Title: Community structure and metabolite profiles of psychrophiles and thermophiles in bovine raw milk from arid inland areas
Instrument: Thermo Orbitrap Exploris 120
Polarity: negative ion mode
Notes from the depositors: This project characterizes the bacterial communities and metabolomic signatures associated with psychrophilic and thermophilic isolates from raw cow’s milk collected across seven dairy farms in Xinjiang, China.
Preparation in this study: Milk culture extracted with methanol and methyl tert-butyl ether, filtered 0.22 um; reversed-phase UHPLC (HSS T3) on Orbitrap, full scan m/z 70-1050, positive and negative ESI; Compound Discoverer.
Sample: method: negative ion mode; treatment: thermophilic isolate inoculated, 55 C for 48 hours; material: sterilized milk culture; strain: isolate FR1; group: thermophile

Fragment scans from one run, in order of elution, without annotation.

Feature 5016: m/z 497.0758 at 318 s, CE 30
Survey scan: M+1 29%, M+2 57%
[[61.9884, 233],[116.9294, 232],[274.8818, 999],[346.9233, 386],[388.9722, 293],[461.0987, 991],[462.0910, 209],[465.3284, 217]]

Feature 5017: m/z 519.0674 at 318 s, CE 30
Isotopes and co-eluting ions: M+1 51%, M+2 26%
[[59.8923, 616],[65.7443, 604],[76.1643, 632],[151.4563, 652],[349.0109, 999]]

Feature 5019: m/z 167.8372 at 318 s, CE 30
[[42.0619, 153],[43.9704, 130],[132.8685, 999],[167.8369, 273]]

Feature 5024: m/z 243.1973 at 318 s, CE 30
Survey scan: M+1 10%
[[55.6780, 129],[110.0465, 115],[197.1922, 455],[243.1983, 999]]

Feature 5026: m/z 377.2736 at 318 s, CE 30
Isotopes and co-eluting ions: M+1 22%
[[60.4609, 154],[60.4648, 140],[66.6572, 121],[98.6393, 129],[116.3318, 120],[116.9290, 999],[125.7634, 126],[132.1806, 146],[137.2668, 126],[268.7083, 141],[358.8494, 182]]

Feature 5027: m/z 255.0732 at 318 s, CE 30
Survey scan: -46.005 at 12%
[[56.0563, 990],[92.0925, 983],[158.9733, 999]]

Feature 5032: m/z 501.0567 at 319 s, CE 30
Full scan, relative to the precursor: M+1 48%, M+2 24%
[[116.9286, 666],[181.7798, 331],[188.8913, 423],[195.9447, 340],[231.0166, 415],[439.0237, 999],[472.0229, 488]]

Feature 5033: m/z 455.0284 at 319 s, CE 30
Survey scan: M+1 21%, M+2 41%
[[80.9991, 195],[113.9631, 202],[115.9389, 257],[391.2352, 999],[409.2468, 849]]

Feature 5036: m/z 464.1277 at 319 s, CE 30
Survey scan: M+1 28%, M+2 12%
[[61.9886, 999],[419.0551, 80]]

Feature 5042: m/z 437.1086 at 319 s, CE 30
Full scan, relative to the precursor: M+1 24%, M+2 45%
[[58.0392, 283],[80.9657, 866],[99.9513, 283],[116.9299, 393],[269.0353, 999]]

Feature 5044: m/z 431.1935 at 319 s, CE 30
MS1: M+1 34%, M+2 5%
[[91.8815, 79],[116.9286, 97],[178.9113, 228],[191.1987, 78],[413.1842, 126],[431.1951, 999]]

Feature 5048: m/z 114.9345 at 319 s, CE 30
[[43.9298, 27],[71.0143, 42],[114.9347, 999]]

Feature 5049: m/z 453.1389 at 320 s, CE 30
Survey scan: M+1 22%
[[77.0462, 464],[215.0994, 411],[327.1084, 739],[337.0907, 999]]

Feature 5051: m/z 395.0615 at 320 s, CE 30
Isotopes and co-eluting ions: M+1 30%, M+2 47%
[[96.9614, 59],[116.9286, 316],[226.9877, 211],[228.0647, 60],[265.1491, 999],[269.0349, 177],[331.1229, 74],[349.0113, 141]]

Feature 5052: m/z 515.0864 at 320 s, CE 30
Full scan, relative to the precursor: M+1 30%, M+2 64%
[[70.9475, 42],[129.1281, 57],[347.0120, 999],[348.0118, 80],[461.1005, 193]]

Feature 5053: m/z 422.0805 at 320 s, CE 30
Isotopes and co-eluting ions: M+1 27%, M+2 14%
[[56.4353, 273],[61.9887, 999],[100.1740, 210],[252.1633, 224]]

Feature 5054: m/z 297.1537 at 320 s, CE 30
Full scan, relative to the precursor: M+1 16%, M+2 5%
[[183.0133, 27],[297.1538, 999]]

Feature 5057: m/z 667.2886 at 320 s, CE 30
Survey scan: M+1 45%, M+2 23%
[[96.9607, 43],[265.1488, 999],[266.1515, 43]]

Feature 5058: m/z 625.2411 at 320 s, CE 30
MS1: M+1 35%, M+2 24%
[[124.9625, 50],[183.9818, 52],[265.1487, 999],[434.7184, 51]]

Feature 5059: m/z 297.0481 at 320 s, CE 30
[[183.0139, 407],[264.9870, 278],[278.8201, 462],[281.0160, 252],[297.0471, 999]]

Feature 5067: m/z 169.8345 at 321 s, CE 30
[[125.0247, 491],[132.8681, 354],[134.8658, 999],[169.8347, 426]]

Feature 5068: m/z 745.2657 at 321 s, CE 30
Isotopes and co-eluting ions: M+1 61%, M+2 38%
[[265.1126, 41],[265.1486, 999]]

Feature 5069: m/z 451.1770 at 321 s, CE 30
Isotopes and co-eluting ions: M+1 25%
[[53.9482, 152],[101.0963, 132],[124.9934, 164],[140.8434, 136],[210.2186, 137],[239.8824, 150],[290.9011, 162],[303.2218, 137],[367.0832, 373],[421.1339, 311],[451.1776, 999]]

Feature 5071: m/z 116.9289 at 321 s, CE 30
[[73.0300, 7],[99.9262, 21],[116.9290, 999]]

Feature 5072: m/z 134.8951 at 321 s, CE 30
[[80.9356, 5],[134.8952, 999]]

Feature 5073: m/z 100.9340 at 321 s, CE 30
[[57.0350, 7],[59.0142, 13],[73.0297, 29],[100.9341, 999]]

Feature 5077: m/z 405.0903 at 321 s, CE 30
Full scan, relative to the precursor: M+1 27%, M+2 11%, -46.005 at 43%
[[116.9289, 999],[165.1758, 157],[169.8921, 242],[226.9883, 669],[269.0356, 519],[270.0342, 205]]

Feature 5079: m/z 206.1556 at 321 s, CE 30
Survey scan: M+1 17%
[[52.5154, 33],[57.7325, 27],[129.3243, 35],[206.1557, 999]]

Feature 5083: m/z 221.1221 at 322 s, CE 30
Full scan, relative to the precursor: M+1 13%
[[52.5224, 855],[62.5834, 982],[64.2175, 846],[69.9254, 917],[76.8402, 999],[105.8752, 749],[121.6100, 825],[133.2162, 943]]

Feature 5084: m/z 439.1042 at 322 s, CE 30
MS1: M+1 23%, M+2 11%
[[182.5287, 662],[194.7847, 668],[207.1000, 666],[269.0340, 999]]

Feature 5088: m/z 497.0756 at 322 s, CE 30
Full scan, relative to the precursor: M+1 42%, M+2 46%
[[101.2022, 452],[107.5378, 506],[121.5933, 421],[150.4919, 441],[315.5725, 450],[461.1013, 999]]

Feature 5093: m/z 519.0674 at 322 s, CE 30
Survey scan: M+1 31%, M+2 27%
[[60.9204, 428],[116.9288, 630],[332.2115, 386],[348.0129, 536],[349.0116, 999],[378.2559, 509]]

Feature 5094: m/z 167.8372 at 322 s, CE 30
[[45.7533, 94],[51.0364, 99],[55.1513, 89],[82.6832, 86],[96.4823, 105],[127.7125, 88],[132.8683, 999],[167.8374, 246]]

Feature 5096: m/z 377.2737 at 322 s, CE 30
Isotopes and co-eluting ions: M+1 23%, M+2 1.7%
[[61.0502, 142],[63.9884, 138],[116.9289, 999],[214.8001, 173],[358.8463, 158]]

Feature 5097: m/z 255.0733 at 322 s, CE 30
[[118.1128, 693],[126.8923, 732],[161.8172, 999]]

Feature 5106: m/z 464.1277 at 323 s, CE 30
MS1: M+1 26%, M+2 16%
[[61.9886, 999],[419.0484, 64]]

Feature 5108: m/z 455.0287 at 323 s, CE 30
[[108.1277, 207],[283.9988, 258],[391.2376, 797],[409.2474, 999]]

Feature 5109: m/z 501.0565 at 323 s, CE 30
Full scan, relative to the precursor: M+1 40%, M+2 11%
[[88.9179, 438],[89.9832, 445],[116.9291, 990],[126.8407, 477],[231.0170, 654],[325.8155, 451],[439.0206, 988],[472.0231, 999],[473.0226, 628]]

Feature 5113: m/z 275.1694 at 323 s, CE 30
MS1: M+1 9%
[[52.0238, 94],[79.9576, 710],[97.0877, 104],[116.9291, 189],[118.9274, 113],[275.1689, 999]]

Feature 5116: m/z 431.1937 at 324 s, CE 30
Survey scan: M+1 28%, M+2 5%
[[100.9341, 21],[116.9290, 101],[152.9959, 33],[162.9168, 132],[177.9039, 108],[178.9114, 238],[201.9380, 15],[205.9346, 24],[300.3040, 13],[395.1748, 25],[413.1847, 167],[414.1870, 31],[431.1945, 999]]

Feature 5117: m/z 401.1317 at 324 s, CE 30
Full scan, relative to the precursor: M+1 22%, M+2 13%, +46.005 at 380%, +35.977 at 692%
[[251.0255, 58],[269.0345, 999],[270.0370, 78]]

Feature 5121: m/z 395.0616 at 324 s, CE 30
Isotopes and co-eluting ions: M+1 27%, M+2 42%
[[116.9291, 919],[226.9887, 983],[269.0355, 999],[323.3825, 249],[349.0101, 461]]

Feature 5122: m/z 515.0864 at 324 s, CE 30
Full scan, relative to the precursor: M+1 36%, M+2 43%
[[347.0118, 999],[347.0618, 67],[348.0127, 80],[461.0975, 208]]

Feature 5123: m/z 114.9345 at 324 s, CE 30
[[43.8370, 32],[50.6277, 37],[105.2904, 35],[112.7029, 34],[114.9347, 999]]

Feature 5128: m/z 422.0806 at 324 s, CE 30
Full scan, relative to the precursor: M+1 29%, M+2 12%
[[50.0507, 151],[61.9886, 999],[65.9142, 162],[101.8739, 191],[105.1005, 173],[264.8929, 156]]

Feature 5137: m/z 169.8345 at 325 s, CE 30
[[125.0247, 671],[132.8689, 319],[134.8659, 999],[169.8343, 247]]

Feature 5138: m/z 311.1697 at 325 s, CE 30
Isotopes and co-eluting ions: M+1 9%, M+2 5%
[[51.8581, 43],[52.0974, 37],[82.6578, 36],[96.3875, 37],[108.1787, 39],[134.7339, 41],[171.1033, 46],[311.1700, 999]]

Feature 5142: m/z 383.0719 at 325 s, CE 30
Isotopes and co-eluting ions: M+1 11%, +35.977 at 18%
[[168.9602, 629],[169.9798, 605],[337.3501, 999]]

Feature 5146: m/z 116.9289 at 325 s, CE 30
[[73.0298, 6],[99.9262, 21],[116.9290, 999]]

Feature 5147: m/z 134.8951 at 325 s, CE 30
[[92.9427, 5],[134.8952, 999]]

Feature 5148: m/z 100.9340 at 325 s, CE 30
[[57.0347, 8],[59.0143, 10],[73.0298, 30],[100.9340, 999]]

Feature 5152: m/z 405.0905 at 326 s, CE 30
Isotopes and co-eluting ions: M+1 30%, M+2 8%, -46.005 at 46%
[[114.9113, 229],[226.9878, 999],[269.0358, 620],[319.1028, 202]]

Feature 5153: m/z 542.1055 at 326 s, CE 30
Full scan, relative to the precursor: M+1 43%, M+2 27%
[[57.9039, 163],[61.9886, 999],[95.5759, 158],[168.4337, 170],[207.3226, 174],[222.1447, 178]]

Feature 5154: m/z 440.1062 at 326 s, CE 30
[[72.0308, 601],[99.1217, 605],[100.0415, 999],[141.8234, 594],[153.9462, 716],[269.0352, 841],[284.2248, 814]]

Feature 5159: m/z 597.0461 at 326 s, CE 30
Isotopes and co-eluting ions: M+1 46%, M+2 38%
[[116.9289, 999],[150.1108, 162],[419.0129, 144],[518.5621, 180],[566.3935, 142]]

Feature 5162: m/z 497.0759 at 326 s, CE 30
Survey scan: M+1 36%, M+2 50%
[[63.9336, 370],[119.1339, 387],[181.8038, 335],[274.8809, 384],[429.2864, 345],[461.1011, 999]]

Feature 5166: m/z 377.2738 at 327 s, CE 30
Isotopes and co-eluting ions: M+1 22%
[[57.0587, 168],[102.9154, 155],[116.9289, 999]]

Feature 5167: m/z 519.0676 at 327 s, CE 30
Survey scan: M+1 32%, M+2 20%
[[211.2079, 636],[270.0671, 608],[348.0118, 640],[349.0105, 999],[507.3877, 591]]

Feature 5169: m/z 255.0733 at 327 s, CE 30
[[56.9537, 999],[68.9849, 893]]

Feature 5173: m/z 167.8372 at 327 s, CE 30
[[43.5423, 79],[64.3600, 95],[115.4416, 96],[132.8685, 999],[167.8375, 342]]

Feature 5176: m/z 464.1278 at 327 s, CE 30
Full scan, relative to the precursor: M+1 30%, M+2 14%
[[61.9886, 999],[419.0541, 60]]

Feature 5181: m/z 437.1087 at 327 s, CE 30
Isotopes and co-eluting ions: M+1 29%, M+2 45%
[[80.9654, 573],[269.0346, 999],[270.0370, 81],[401.1334, 61]]

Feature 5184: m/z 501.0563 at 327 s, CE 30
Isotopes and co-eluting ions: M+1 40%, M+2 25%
[[116.9293, 352],[231.0152, 381],[439.0236, 585],[455.0111, 324],[465.0352, 278],[472.0162, 999]]
